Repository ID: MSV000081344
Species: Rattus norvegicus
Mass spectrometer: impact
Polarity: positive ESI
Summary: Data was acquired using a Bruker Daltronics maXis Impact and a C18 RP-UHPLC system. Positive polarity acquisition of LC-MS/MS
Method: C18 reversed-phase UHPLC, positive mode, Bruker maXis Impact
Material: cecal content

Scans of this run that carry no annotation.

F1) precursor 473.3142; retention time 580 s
173.0370 = 5,
184.8862 = 6,
249.0649 = 19,
251.0434 = 7,
305.1273 = 52,
306.1337 = 11,
361.1425 = 6,
361.1894 = 100,
362.1955 = 21,
363.2048 = 5,
417.2550 = 34,
471.3238 = 11

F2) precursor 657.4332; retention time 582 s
87.0429 = 36,
99.0802 = 48,
103.0390 = 51,
115.0736 = 47,
117.0892 = 100,
133.0859 = 86,
157.1211 = 50,
175.1318 = 54,
233.1749 = 33,
433.2707 = 34,
447.2832 = 43,
449.2411 = 34,
634.7507 = 34,
654.4214 = 39

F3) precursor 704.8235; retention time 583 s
99.0785 = 36,
117.0896 = 100,
175.1302 = 89,
380.2432 = 40,
389.2443 = 72,
438.2859 = 55,
447.2883 = 74,
467.3022 = 46,
505.3266 = 73,
563.3633 = 37,
621.4088 = 67,
679.4453 = 45,
702.7773 = 36,
703.1063 = 42

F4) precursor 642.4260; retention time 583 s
87.0424 = 59,
99.0791 = 32,
103.0367 = 34,
115.0731 = 50,
117.0904 = 100,
133.0842 = 38,
175.1312 = 36,
233.1756 = 44,
419.2602 = 37,
563.3719 = 33,
620.3998 = 47,
639.4045 = 66,
640.0714 = 42,
640.9120 = 40

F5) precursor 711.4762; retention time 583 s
87.0407 = 35,
99.0789 = 34,
115.0732 = 35,
117.0890 = 100,
133.0851 = 33,
157.1189 = 41,
175.1317 = 56,
233.1712 = 51,
433.2556 = 23,
447.2889 = 33,
491.3122 = 25,
563.3676 = 29,
707.7819 = 29,
708.1271 = 37

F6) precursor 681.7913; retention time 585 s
87.0425 = 35,
99.0805 = 32,
115.0732 = 27,
117.0884 = 100,
133.0842 = 48,
157.1199 = 33,
175.1303 = 47,
177.1083 = 28,
347.1991 = 30,
609.3762 = 24,
651.4233 = 27,
653.3978 = 27,
678.7679 = 49,
679.4500 = 75

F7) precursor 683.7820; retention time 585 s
99.0786 = 5,
117.0904 = 15,
133.0834 = 8,
151.0869 = 4,
157.1224 = 6,
175.1313 = 8,
177.1103 = 7,
233.1715 = 6,
405.2421 = 5,
463.2852 = 5,
535.3420 = 5,
667.4180 = 5,
681.4325 = 7,
683.7775 = 100

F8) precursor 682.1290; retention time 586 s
87.0422 = 56,
89.0586 = 62,
99.0800 = 78,
115.0740 = 65,
117.0904 = 100,
133.0839 = 83,
175.1315 = 95,
177.1095 = 41,
233.1727 = 39,
389.2316 = 40,
447.2819 = 45,
679.1074 = 54,
679.4487 = 89,
680.4516 = 42

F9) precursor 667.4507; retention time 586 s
99.0779 = 56,
115.0766 = 54,
117.0902 = 88,
133.0847 = 64,
157.1219 = 61,
175.1319 = 100,
177.1130 = 74,
419.2571 = 83,
593.3865 = 46,
623.3912 = 60,
637.3996 = 50,
664.0966 = 60,
664.4346 = 82,
664.7653 = 54

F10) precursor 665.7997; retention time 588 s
87.0426 = 31,
115.0739 = 28,
117.0908 = 100,
133.0835 = 70,
157.1216 = 46,
175.1309 = 67,
233.1763 = 48,
389.2437 = 34,
433.2802 = 31,
477.3076 = 33,
491.3139 = 39,
663.4214 = 85,
663.7627 = 78,
664.0972 = 54

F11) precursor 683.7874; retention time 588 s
87.0428 = 9,
99.0792 = 12,
108.0848 = 7,
115.0752 = 8,
117.0910 = 23,
133.0844 = 9,
157.1211 = 9,
175.1323 = 19,
447.2933 = 7,
491.3154 = 9,
505.3220 = 7,
549.3533 = 8,
563.3744 = 8,
683.7824 = 100

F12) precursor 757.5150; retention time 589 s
99.0797 = 6,
115.0740 = 7,
117.0906 = 14,
175.1316 = 11,
389.2464 = 10,
447.2905 = 10,
505.3289 = 10,
563.3708 = 7,
621.4142 = 7,
754.8448 = 13,
755.1824 = 22,
755.5124 = 16,
755.8497 = 8,
757.5151 = 100

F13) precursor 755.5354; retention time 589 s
115.0752 = 33,
117.0903 = 100,
157.1032 = 30,
157.1210 = 43,
175.1328 = 87,
186.1233 = 35,
233.1744 = 47,
389.2501 = 62,
447.2898 = 56,
505.3313 = 60,
563.3731 = 58,
621.4119 = 44,
679.4561 = 45,
737.4948 = 34

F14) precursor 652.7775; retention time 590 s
89.0600 = 48,
99.0801 = 42,
115.0764 = 56,
117.0897 = 100,
133.0857 = 87,
157.1215 = 45,
175.1325 = 52,
389.2426 = 43,
419.2565 = 54,
433.2716 = 54,
447.2760 = 43,
477.2944 = 42,
649.4183 = 90,
649.7627 = 48

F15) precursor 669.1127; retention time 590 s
99.0801 = 6,
115.0750 = 5,
117.0896 = 8,
157.1226 = 8,
175.1318 = 12,
177.1120 = 6,
233.1753 = 6,
389.2463 = 7,
393.2055 = 5,
447.2915 = 7,
505.3309 = 8,
563.3740 = 5,
625.3668 = 5,
669.1050 = 100

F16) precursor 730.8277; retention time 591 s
99.0801 = 37,
115.0741 = 79,
117.0908 = 78,
133.0845 = 100,
157.1218 = 60,
175.1325 = 78,
177.1113 = 49,
233.1732 = 45,
653.4084 = 33,
706.4779 = 38,
727.4752 = 50,
727.8051 = 32,
728.4814 = 58,
728.9958 = 42

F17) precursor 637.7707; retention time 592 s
87.0442 = 25,
89.0590 = 35,
115.0748 = 28,
117.0901 = 100,
133.0853 = 47,
175.1331 = 55,
233.1751 = 37,
419.2580 = 30,
447.2885 = 34,
621.4080 = 26,
634.4097 = 40,
634.7410 = 48,
635.0891 = 28,
635.4216 = 28

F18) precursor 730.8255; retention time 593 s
87.0430 = 33,
89.0584 = 35,
99.0810 = 37,
115.0733 = 30,
117.0893 = 100,
133.0851 = 44,
144.0778 = 28,
157.1200 = 30,
175.1317 = 56,
177.1114 = 48,
233.1709 = 44,
507.3163 = 27,
711.4448 = 28,
727.4767 = 26

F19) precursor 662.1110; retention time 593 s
99.0786 = 37,
103.0372 = 32,
117.0904 = 100,
133.0847 = 40,
157.1215 = 27,
175.1326 = 44,
389.2548 = 25,
447.2927 = 33,
505.3407 = 25,
563.3661 = 23,
639.4197 = 33,
639.7523 = 30,
658.7493 = 24,
659.0873 = 29

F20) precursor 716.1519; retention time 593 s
89.0582 = 40,
99.0805 = 58,
117.0901 = 100,
133.0851 = 98,
157.1239 = 52,
175.1317 = 63,
177.1125 = 63,
233.1732 = 42,
363.1973 = 28,
447.2860 = 31,
653.4001 = 28,
663.4309 = 35,
712.7967 = 34,
713.1349 = 43

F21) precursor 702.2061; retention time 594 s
117.0894 = 37,
175.1319 = 33,
223.0624 = 54,
285.0079 = 30,
299.0584 = 44,
355.0668 = 100,
356.0678 = 31,
359.0251 = 50,
371.0977 = 35,
409.2617 = 27,
429.0860 = 31,
438.2830 = 32,
447.2902 = 31,
563.3739 = 23

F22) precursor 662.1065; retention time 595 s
87.0417 = 39,
99.0800 = 76,
103.0379 = 66,
115.0740 = 49,
117.0895 = 100,
157.1218 = 58,
175.1310 = 56,
447.2805 = 55,
491.3192 = 40,
563.3647 = 39,
621.3909 = 42,
639.7496 = 80,
658.7509 = 57,
659.0934 = 45

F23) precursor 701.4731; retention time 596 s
117.0893 = 64,
175.1317 = 48,
223.0609 = 42,
299.0595 = 49,
355.0660 = 100,
356.0667 = 43,
359.0243 = 40,
438.2825 = 34,
447.2876 = 50,
505.3292 = 39,
563.3704 = 37,
621.4101 = 41,
679.4502 = 38,
698.4529 = 34

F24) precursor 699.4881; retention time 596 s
99.0798 = 36,
117.0898 = 81,
157.1204 = 38,
175.1320 = 49,
223.0605 = 51,
233.1732 = 35,
299.0588 = 63,
355.0659 = 100,
359.0244 = 37,
389.2481 = 39,
447.2864 = 55,
505.3272 = 45,
563.3669 = 40,
679.4567 = 35

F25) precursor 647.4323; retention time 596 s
87.0438 = 67,
99.0800 = 47,
115.0729 = 70,
117.0907 = 100,
157.1202 = 64,
175.1310 = 90,
447.2530 = 50,
447.2880 = 41,
505.3210 = 55,
563.3607 = 49,
623.3973 = 38,
624.7430 = 47,
644.0835 = 41,
644.4094 = 48

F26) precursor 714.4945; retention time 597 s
89.0584 = 18,
99.0801 = 27,
115.0732 = 17,
117.0895 = 40,
133.0845 = 31,
157.1207 = 19,
175.1310 = 27,
177.1112 = 21,
233.1724 = 23,
433.2697 = 15,
491.3065 = 16,
712.1223 = 77,
712.4587 = 100,
712.7921 = 55

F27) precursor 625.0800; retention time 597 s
393.9648 = 2,
477.9838 = 4,
539.9992 = 11,
558.0099 = 4,
622.0219 = 100,
623.0241 = 17,
625.0751 = 9

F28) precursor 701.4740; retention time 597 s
117.0898 = 65,
175.1312 = 49,
223.0622 = 45,
285.0080 = 35,
299.0578 = 49,
355.0661 = 100,
356.0661 = 35,
359.0245 = 49,
389.2449 = 34,
409.2622 = 32,
438.2826 = 35,
447.2846 = 41,
505.3295 = 36,
563.3702 = 34

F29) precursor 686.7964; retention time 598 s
87.0432 = 40,
89.0576 = 34,
99.0800 = 57,
115.0735 = 61,
117.0897 = 100,
133.0834 = 51,
157.1213 = 34,
175.1305 = 76,
233.1694 = 34,
463.2842 = 32,
623.3873 = 33,
683.4345 = 61,
683.7790 = 58,
684.1102 = 34

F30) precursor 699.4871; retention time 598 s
87.0428 = 29,
117.0902 = 63,
157.1203 = 31,
175.1315 = 52,
223.0607 = 33,
299.0584 = 33,
355.0671 = 100,
359.0244 = 45,
389.2479 = 38,
447.2862 = 39,
505.3282 = 34,
679.4534 = 35,
697.4446 = 62,
697.7825 = 58

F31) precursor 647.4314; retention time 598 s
99.0786 = 79,
108.0857 = 52,
115.0733 = 55,
117.0875 = 76,
133.0856 = 47,
157.1210 = 69,
175.1313 = 100,
389.2120 = 55,
389.2501 = 64,
447.2599 = 49,
563.3668 = 53,
624.7399 = 56,
625.0745 = 65,
644.4080 = 62

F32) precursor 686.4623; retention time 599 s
87.0430 = 29,
89.0579 = 27,
99.0791 = 35,
115.0736 = 48,
117.0896 = 100,
133.0838 = 47,
157.1207 = 30,
175.1308 = 56,
177.1098 = 32,
419.2564 = 24,
683.1020 = 43,
683.4370 = 64,
683.7790 = 32,
684.1064 = 27

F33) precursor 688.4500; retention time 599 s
87.0438 = 6,
89.0588 = 4,
99.0793 = 5,
108.0853 = 5,
117.0895 = 15,
133.0841 = 6,
157.1206 = 7,
175.1307 = 11,
233.1723 = 5,
447.2857 = 6,
463.2796 = 4,
505.3264 = 4,
549.3528 = 4,
688.4483 = 100

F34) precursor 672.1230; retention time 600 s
89.0598 = 38,
117.0897 = 76,
133.0858 = 42,
157.1192 = 44,
175.1309 = 42,
233.1717 = 31,
391.2262 = 44,
419.2589 = 31,
449.2639 = 34,
463.2776 = 32,
668.7651 = 72,
669.0978 = 100,
669.4305 = 59,
669.7701 = 34

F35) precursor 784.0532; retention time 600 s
117.0897 = 56,
157.1205 = 25,
175.1314 = 39,
186.1222 = 25,
233.1724 = 26,
389.2483 = 29,
447.2859 = 46,
505.3285 = 40,
563.3675 = 29,
621.4101 = 28,
780.8381 = 84,
781.1725 = 100,
781.5083 = 73,
781.8438 = 37

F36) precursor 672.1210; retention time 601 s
89.0577 = 44,
99.0787 = 61,
115.0730 = 36,
117.0891 = 100,
133.0844 = 44,
157.1178 = 41,
175.1318 = 51,
177.1088 = 42,
419.2545 = 36,
579.3660 = 35,
651.4207 = 41,
668.4255 = 34,
668.7709 = 41,
669.0948 = 50

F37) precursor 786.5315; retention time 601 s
117.0890 = 9,
157.1027 = 5,
157.1194 = 4,
175.1315 = 7,
186.1226 = 5,
233.1717 = 4,
389.2451 = 8,
447.2868 = 8,
505.3298 = 7,
563.3685 = 8,
621.4086 = 6,
679.4510 = 5,
737.4886 = 5,
786.5301 = 100

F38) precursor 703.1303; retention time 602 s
117.0892 = 24,
175.1323 = 23,
233.1720 = 14,
355.0660 = 20,
380.2424 = 15,
389.2467 = 21,
438.2790 = 14,
447.2870 = 26,
467.3059 = 16,
505.3251 = 23,
563.3724 = 17,
621.4091 = 17,
679.4540 = 25,
703.1240 = 100

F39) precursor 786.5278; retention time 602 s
117.0890 = 8,
157.1009 = 5,
157.1207 = 4,
175.1296 = 6,
186.1206 = 4,
389.2444 = 11,
447.2844 = 10,
505.3260 = 7,
563.3672 = 9,
621.4092 = 7,
679.4487 = 6,
737.4868 = 5,
784.1903 = 5,
786.5259 = 100

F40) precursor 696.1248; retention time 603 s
87.0436 = 39,
115.0746 = 54,
117.0890 = 100,
133.0841 = 33,
175.1310 = 65,
389.2477 = 35,
438.2817 = 38,
447.2842 = 52,
505.3261 = 53,
563.3644 = 33,
621.4044 = 37,
673.4335 = 39,
679.4454 = 30,
693.1180 = 32

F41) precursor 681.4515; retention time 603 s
99.0794 = 33,
103.0369 = 29,
117.0891 = 100,
133.0816 = 44,
157.1196 = 32,
175.1295 = 81,
419.2129 = 31,
447.2847 = 44,
621.4032 = 30,
658.7618 = 29,
659.0961 = 31,
678.0945 = 41,
678.4384 = 53,
679.4459 = 41

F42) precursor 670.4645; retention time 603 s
87.0431 = 18,
117.0876 = 40,
133.0839 = 17,
157.1217 = 19,
175.1300 = 35,
389.2307 = 18,
447.2847 = 18,
505.3212 = 25,
563.3653 = 23,
621.4024 = 16,
667.4236 = 17,
668.0923 = 93,
668.4283 = 100,
668.7588 = 84

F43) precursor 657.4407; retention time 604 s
99.0784 = 34,
115.0736 = 32,
117.0886 = 100,
133.0827 = 60,
157.1191 = 41,
175.1298 = 45,
313.1888 = 32,
419.2602 = 35,
447.2824 = 34,
491.3130 = 35,
621.3990 = 31,
651.4137 = 33,
654.0846 = 40,
654.4129 = 39

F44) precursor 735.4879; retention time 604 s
87.0418 = 28,
89.0574 = 23,
99.0781 = 38,
115.0732 = 35,
117.0883 = 100,
133.0836 = 23,
157.1209 = 42,
175.1305 = 64,
177.1084 = 26,
233.1705 = 25,
447.2716 = 20,
732.1355 = 29,
732.4626 = 30,
732.8005 = 21

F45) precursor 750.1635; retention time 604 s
87.0418 = 34,
99.0775 = 50,
115.0725 = 57,
117.0877 = 100,
133.0820 = 55,
157.1201 = 56,
175.1299 = 79,
177.1090 = 31,
233.1706 = 40,
447.2757 = 26,
477.2937 = 29,
709.4551 = 29,
746.4669 = 27,
746.8032 = 41

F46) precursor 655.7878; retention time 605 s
87.0424 = 23,
99.0773 = 36,
115.0724 = 36,
117.0880 = 64,
133.0820 = 34,
157.1186 = 29,
175.1299 = 39,
389.2454 = 30,
447.2799 = 34,
505.3237 = 35,
563.3668 = 24,
653.4072 = 69,
653.7479 = 100,
654.0844 = 59

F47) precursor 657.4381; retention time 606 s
99.0775 = 47,
115.0723 = 49,
117.0875 = 100,
133.0828 = 59,
157.1190 = 42,
175.1292 = 52,
389.2406 = 47,
447.2769 = 64,
505.3205 = 47,
563.3635 = 43,
653.3879 = 42,
653.7491 = 37,
654.0812 = 76,
654.4091 = 63

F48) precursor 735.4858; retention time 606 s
87.0425 = 37,
89.0564 = 29,
99.0777 = 46,
115.0733 = 41,
117.0879 = 100,
133.0826 = 53,
157.1186 = 48,
175.1286 = 82,
233.1713 = 24,
447.2775 = 33,
505.3206 = 28,
623.3804 = 26,
732.1304 = 36,
732.4655 = 45

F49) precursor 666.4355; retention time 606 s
115.0725 = 43,
117.0874 = 100,
133.0833 = 29,
157.1186 = 42,
175.1290 = 53,
233.1689 = 45,
447.2756 = 26,
505.3197 = 39,
563.3655 = 30,
621.3884 = 34,
644.0783 = 49,
644.4147 = 42,
663.4133 = 39,
663.7424 = 30

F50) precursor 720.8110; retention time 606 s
89.0588 = 37,
99.0777 = 49,
117.0880 = 100,
133.0815 = 62,
175.1285 = 68,
177.1097 = 46,
233.1679 = 38,
405.2320 = 29,
435.2455 = 31,
447.2751 = 34,
717.4536 = 41,
717.7874 = 75,
718.1228 = 45,
720.8099 = 31

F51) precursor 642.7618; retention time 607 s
87.0412 = 54,
89.0577 = 59,
99.0779 = 45,
117.0876 = 100,
133.0821 = 50,
175.1277 = 94,
177.1085 = 53,
377.2068 = 44,
389.2405 = 69,
447.2793 = 65,
505.3197 = 54,
563.3562 = 52,
621.3998 = 48,
639.4085 = 48

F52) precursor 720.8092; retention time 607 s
87.0413 = 35,
99.0771 = 55,
115.0723 = 53,
117.0878 = 83,
133.0822 = 52,
157.1177 = 49,
175.1279 = 100,
177.1082 = 31,
233.1674 = 38,
447.2760 = 38,
563.3582 = 34,
717.4500 = 42,
717.7842 = 54,
718.1267 = 34

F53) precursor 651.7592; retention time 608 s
89.0566 = 54,
99.0769 = 43,
115.0725 = 63,
117.0879 = 100,
133.0818 = 47,
157.1187 = 62,
175.1280 = 86,
447.2816 = 63,
505.3204 = 68,
563.3581 = 58,
621.3964 = 44,
629.4014 = 43,
648.7338 = 66,
649.4109 = 54

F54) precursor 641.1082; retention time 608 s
89.0572 = 36,
115.0715 = 34,
117.0872 = 100,
133.0820 = 37,
157.1189 = 48,
175.1280 = 65,
389.2365 = 44,
447.2810 = 63,
505.3172 = 51,
563.3550 = 63,
621.3966 = 37,
638.7341 = 93,
639.0665 = 89,
639.3980 = 86

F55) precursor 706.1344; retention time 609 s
99.0781 = 14,
117.0876 = 28,
133.0830 = 15,
175.1277 = 27,
233.1673 = 15,
380.2360 = 14,
409.2571 = 13,
438.2728 = 13,
447.2799 = 13,
505.3151 = 15,
621.4009 = 18,
702.7763 = 20,
703.1129 = 18,
706.1301 = 100

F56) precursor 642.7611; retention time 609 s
99.0788 = 28,
117.0874 = 63,
133.0818 = 32,
157.1174 = 32,
175.1291 = 77,
389.2424 = 38,
447.2808 = 47,
461.2770 = 28,
505.3188 = 49,
563.3606 = 36,
609.3666 = 28,
621.4036 = 56,
639.0654 = 33,
639.4012 = 100

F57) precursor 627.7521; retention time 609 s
87.0415 = 38,
99.0768 = 51,
115.0721 = 42,
117.0869 = 100,
175.1284 = 59,
233.1676 = 40,
331.2007 = 46,
389.2383 = 46,
391.2203 = 36,
447.2790 = 77,
505.3194 = 63,
563.3532 = 57,
579.3602 = 33,
624.7262 = 51

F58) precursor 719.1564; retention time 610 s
87.0420 = 23,
89.0565 = 19,
115.0720 = 30,
117.0876 = 53,
133.0817 = 29,
157.1190 = 29,
175.1281 = 36,
177.1072 = 15,
233.1688 = 13,
447.2794 = 21,
505.3183 = 25,
716.7816 = 87,
717.1204 = 100,
717.4504 = 65

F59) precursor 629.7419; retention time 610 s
99.0773 = 3,
117.0877 = 9,
133.0836 = 5,
157.1182 = 4,
175.1278 = 7,
381.2256 = 5,
389.2414 = 7,
410.2540 = 3,
439.2695 = 5,
447.2791 = 6,
505.3213 = 7,
563.3603 = 5,
621.4038 = 5,
629.7381 = 100

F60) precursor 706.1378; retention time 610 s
99.0779 = 18,
115.0727 = 17,
117.0883 = 42,
133.0839 = 19,
157.1187 = 21,
175.1292 = 29,
389.2399 = 18,
409.2591 = 22,
438.2767 = 20,
447.2838 = 24,
505.3208 = 21,
621.4005 = 19,
703.1165 = 22,
706.1346 = 100
